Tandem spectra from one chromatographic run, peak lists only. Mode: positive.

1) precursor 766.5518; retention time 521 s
95.088 2
119.089 4
120.967 3
121.102 3
123.120 2
133.101 5
135.120 3
164.007 5
177.165 2
184.078 9
203.182 5
247.249 3
265.257 5
269.231 4
306.281 2
313.274 2
330.285 4
339.295 41
340.297 5
341.302 3
361.282 4
599.506 2
600.517 4
622.500 3
623.510 13
624.523 6
625.527 100
626.532 52
627.534 17
628.542 3
629.500 2
727.478 3
763.526 4
766.563 2

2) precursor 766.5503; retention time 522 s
95.087 3
120.966 3
121.102 3
133.104 4
135.118 3
164.009 4
184.076 9
203.183 7
265.257 5
269.229 2
313.277 2
330.287 3
331.286 2
339.294 25
340.300 7
341.302 2
361.286 3
393.311 2
622.496 4
623.515 11
624.512 5
625.530 100
626.532 48
627.540 8
629.509 2
631.580 2
720.489 2
727.481 3
763.509 4
766.554 3

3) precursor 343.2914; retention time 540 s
86.101 6
125.003 13
184.076 100
185.082 6
256.268 5
264.274 45
265.276 7
324.330 8

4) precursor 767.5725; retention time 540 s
93.073 2
119.088 2
121.102 2
133.105 2
146.981 2
149.133 3
164.011 2
184.076 16
203.179 5
265.258 6
269.228 2
330.285 4
339.294 30
340.296 5
361.281 3
395.284 85
396.286 23
397.291 4
623.509 10
624.517 4
625.419 3
625.529 100
626.533 38
627.537 10
628.544 3
631.575 7

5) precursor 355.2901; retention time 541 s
86.099 11
99.062 5
125.003 16
184.075 100
185.082 18
186.080 6
264.271 55
265.277 19
355.286 6

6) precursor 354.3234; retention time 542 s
82.068 3
86.098 12
125.003 23
143.015 2
184.075 100
185.080 7
256.265 4
264.272 82
265.276 14

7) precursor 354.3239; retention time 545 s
82.066 3
86.099 6
125.001 20
184.077 100
185.080 7
264.272 63
265.277 11

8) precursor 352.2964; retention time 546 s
86.098 6
117.076 2
125.002 19
184.076 100
185.077 6
256.268 3
264.272 66
265.276 10

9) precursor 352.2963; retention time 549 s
82.065 2
86.098 3
125.000 13
184.076 100
185.081 4
264.272 54
265.279 12

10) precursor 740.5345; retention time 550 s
91.057 2
95.088 4
119.086 4
133.102 3
147.117 2
184.077 22
203.182 8
239.241 5
282.285 3
306.286 3
313.280 34
314.280 8
330.284 6
361.279 4
367.287 2
381.303 9
599.512 100
600.516 47
601.517 11
603.546 3

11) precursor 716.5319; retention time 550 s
135.119 3
151.150 2
184.075 35
219.218 2
239.240 4
247.241 2
264.248 3
265.257 4
280.268 2
306.283 2
308.301 3
542.496 4
543.500 3
575.407 3
575.513 100
576.516 47
577.518 10
578.525 4
666.488 3

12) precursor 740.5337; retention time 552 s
95.087 3
119.088 3
120.968 2
123.119 2
164.011 3
184.076 46
203.183 7
239.238 6
282.281 2
306.283 3
313.279 34
314.280 6
330.284 8
331.287 2
337.110 9
338.117 2
361.279 3
575.512 3
599.511 100
600.514 40
601.519 10
603.534 3
604.553 2
725.570 2
738.507 2

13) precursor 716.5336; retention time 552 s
95.087 3
109.102 2
184.076 11
239.239 3
263.241 3
265.256 3
306.285 5
313.279 3
575.513 100
576.517 44
577.523 10

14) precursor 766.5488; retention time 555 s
93.071 2
95.087 3
109.103 2
131.084 4
133.103 2
135.120 3
145.105 2
184.076 19
185.081 3
185.133 2
203.185 7
265.258 6
330.283 5
339.292 23
340.298 8
361.287 3
393.309 2
599.519 2
623.509 7
624.521 2
625.527 100
626.532 42
627.537 11
764.648 4

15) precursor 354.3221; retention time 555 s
86.098 5
98.983 4
125.003 16
131.091 3
184.076 100
185.080 8
264.273 72
265.275 11

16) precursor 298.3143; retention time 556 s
102.091 4
116.107 3
130.126 2
256.267 32
257.271 8
298.315 100

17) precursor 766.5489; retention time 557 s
135.115 3
164.009 2
184.076 22
186.083 2
203.184 4
265.254 5
266.262 3
308.302 2
313.282 2
330.285 6
339.293 18
340.300 5
341.304 3
361.280 3
393.305 2
623.513 7
624.517 5
625.529 100
626.529 48
627.540 11
763.499 2
764.540 2
764.655 4

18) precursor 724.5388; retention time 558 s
86.098 3
95.087 3
107.087 3
109.103 3
119.087 5
121.102 4
123.118 3
129.057 4
133.104 5
135.118 6
146.985 8
147.119 4
175.152 4
184.076 19
201.171 3
203.183 10
266.289 11
269.235 3
279.273 8
280.271 4
330.287 6
337.281 2
361.278 100
362.281 25
363.285 6
364.267 28
365.269 6
438.301 4
542.496 35
543.499 12
583.513 14
584.523 7
585.478 3
585.533 3
666.493 26
667.497 12

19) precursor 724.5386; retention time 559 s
81.071 2
91.055 4
95.086 3
107.085 2
109.102 3
119.087 3
121.100 4
129.059 4
131.088 3
133.104 5
135.119 3
145.103 3
146.985 7
147.120 4
175.151 2
184.076 13
203.182 9
266.287 9
267.289 2
269.233 3
270.238 2
279.273 11
280.278 5
330.284 4
361.278 100
362.282 30
363.286 4
364.266 25
365.270 5
438.309 3
542.498 17
543.500 6
583.516 12
584.520 7
666.492 14
667.495 7

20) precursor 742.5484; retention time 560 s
95.086 4
109.103 3
120.969 4
121.103 3
133.105 3
135.118 3
149.135 3
161.135 3
164.010 7
184.076 27
203.182 4
239.239 5
263.239 4
265.258 4
306.284 12
307.288 4
308.300 3
313.279 16
314.281 3
330.285 4
337.282 2
339.294 3
361.283 2
575.511 3
576.518 5
598.498 8
599.511 54
600.515 21
601.528 100
602.529 41
603.536 10
604.544 5
696.471 4
703.470 2
739.516 7
740.531 3

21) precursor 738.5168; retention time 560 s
95.086 3
109.101 3
120.968 11
121.103 3
123.116 2
133.101 4
135.119 3
137.137 2
164.010 34
184.076 12
203.184 4
239.240 4
263.240 3
265.254 5
304.267 9
306.281 15
307.286 4
313.278 22
314.285 3
337.278 5
339.296 4
361.278 2
415.228 3
439.231 3
575.509 21
576.520 7
597.495 27
598.499 11
599.388 2
599.514 92
600.514 22
601.528 100
602.530 23
695.470 21
696.479 9
738.516 28

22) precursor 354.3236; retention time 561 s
86.100 10
96.081 9
117.073 8
125.002 27
184.075 86
185.077 6
264.272 100
265.273 13
338.350 5

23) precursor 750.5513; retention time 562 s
85.106 3
113.133 2
120.968 4
121.101 3
125.000 3
133.107 3
146.987 2
184.076 100
185.082 2
225.260 2
266.291 2
279.273 7
283.021 2
354.283 4
361.277 3
364.271 11
385.278 32
386.287 8
387.287 2
397.280 3
606.511 2
607.520 4
608.516 2
609.531 32
610.534 17
611.538 2
613.532 3
704.477 8
705.474 3
747.521 9
748.531 6

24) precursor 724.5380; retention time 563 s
91.055 2
93.071 3
95.086 5
97.065 3
105.071 2
107.087 4
109.103 4
119.087 7
121.103 5
129.056 4
133.104 6
135.119 5
145.103 2
147.119 4
171.119 2
175.150 2
184.076 6
203.182 9
266.288 10
267.292 3
269.230 5
279.272 15
280.275 3
287.239 2
330.286 4
361.278 100
362.282 29
363.286 3
364.267 22
365.268 5
438.303 4
542.498 6
583.515 9
584.521 5
666.490 4
667.497 2

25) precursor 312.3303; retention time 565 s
88.077 11
149.062 1
242.285 1
310.316 2
312.330 100

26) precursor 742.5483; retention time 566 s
95.087 3
109.102 3
121.103 2
135.119 2
184.076 7
263.240 4
265.256 5
306.283 6
308.300 3
313.278 3
337.279 4
339.293 3
599.509 7
600.514 3
601.527 100
602.530 46
603.536 10

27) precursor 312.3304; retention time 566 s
88.077 15
310.316 5
312.331 100

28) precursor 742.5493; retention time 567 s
95.088 3
123.119 2
135.119 3
184.076 7
263.241 5
265.255 6
306.283 6
337.278 4
339.294 3
599.510 5
600.514 3
601.527 100
602.531 45
603.535 10

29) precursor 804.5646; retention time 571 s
86.098 4
146.984 33
164.992 2
184.076 100
185.077 7
284.004 3
409.336 2
465.248 3
599.513 8
600.513 4
621.496 34
622.496 12
623.506 5
745.490 21
746.497 13
804.565 40

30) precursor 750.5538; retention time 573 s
91.057 3
93.072 3
95.089 4
107.087 5
109.103 4
119.088 5
121.103 4
131.087 5
133.102 3
135.119 5
145.103 4
147.121 3
157.104 3
161.136 3
175.151 3
184.076 27
203.181 4
266.287 7
279.271 10
292.306 4
305.292 5
356.298 5
361.279 52
362.282 12
364.265 18
365.268 3
385.277 6
387.230 3
387.295 100
388.298 29
389.299 4
390.283 13
438.303 3
609.532 19
610.536 12
747.522 3

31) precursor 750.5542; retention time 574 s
81.071 3
91.056 3
93.071 3
95.087 5
97.067 3
105.071 3
109.103 3
119.088 6
121.102 5
131.088 5
133.102 5
135.117 4
147.118 4
149.134 3
159.119 3
184.076 26
203.182 5
266.290 7
269.229 3
279.272 13
280.276 3
292.305 3
305.288 3
356.300 4
361.279 48
362.283 13
364.264 15
365.266 4
385.279 4
387.295 100
388.298 29
389.301 5
390.283 12
609.533 18
610.536 8
611.536 3

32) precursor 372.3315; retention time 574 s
85.103 1
103.057 7
105.036 5
115.056 3
117.072 1
130.067 39
131.072 4
144.083 1
148.078 53
149.079 5
372.331 100

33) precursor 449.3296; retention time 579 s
339.297 9
449.331 100

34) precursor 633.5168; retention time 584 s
109.103 5
383.323 4
405.308 5
411.350 13
412.360 8
433.337 7
435.340 3
439.380 7
461.367 6
467.418 5
633.515 100

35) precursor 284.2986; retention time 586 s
84.086 4
98.096 6
115.059 5
135.044 9
143.052 5
196.980 5
201.056 14
228.897 5
266.289 16
284.299 100

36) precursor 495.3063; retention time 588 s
494.573 23
495.208 2
495.306 100
495.577 8

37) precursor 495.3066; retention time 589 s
242.287 1
363.207 1
495.306 100

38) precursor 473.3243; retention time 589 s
249.070 18
250.067 3
305.133 53
306.137 8
361.197 100
362.201 20
417.262 20
418.266 11
473.329 4

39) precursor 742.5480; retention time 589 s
95.087 2
184.075 100
185.078 6
263.240 2
265.257 3
306.282 4
308.301 2
337.280 2
339.294 2
599.509 5
601.527 86
602.529 38
603.534 10
605.555 2

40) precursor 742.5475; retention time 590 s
95.087 2
109.102 2
121.103 3
184.076 100
185.079 4
263.241 2
265.256 4
306.283 4
313.276 2
337.279 2
599.510 3
601.526 68
602.528 29
603.535 7

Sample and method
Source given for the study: food metagenome
Mass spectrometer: maXis
Preparation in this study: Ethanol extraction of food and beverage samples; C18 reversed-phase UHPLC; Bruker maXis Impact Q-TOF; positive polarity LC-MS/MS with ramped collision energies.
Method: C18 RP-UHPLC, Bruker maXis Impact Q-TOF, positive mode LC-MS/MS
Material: food and beverage
Extract: ethanol
Dataset: Global Foodomics dataset 3500
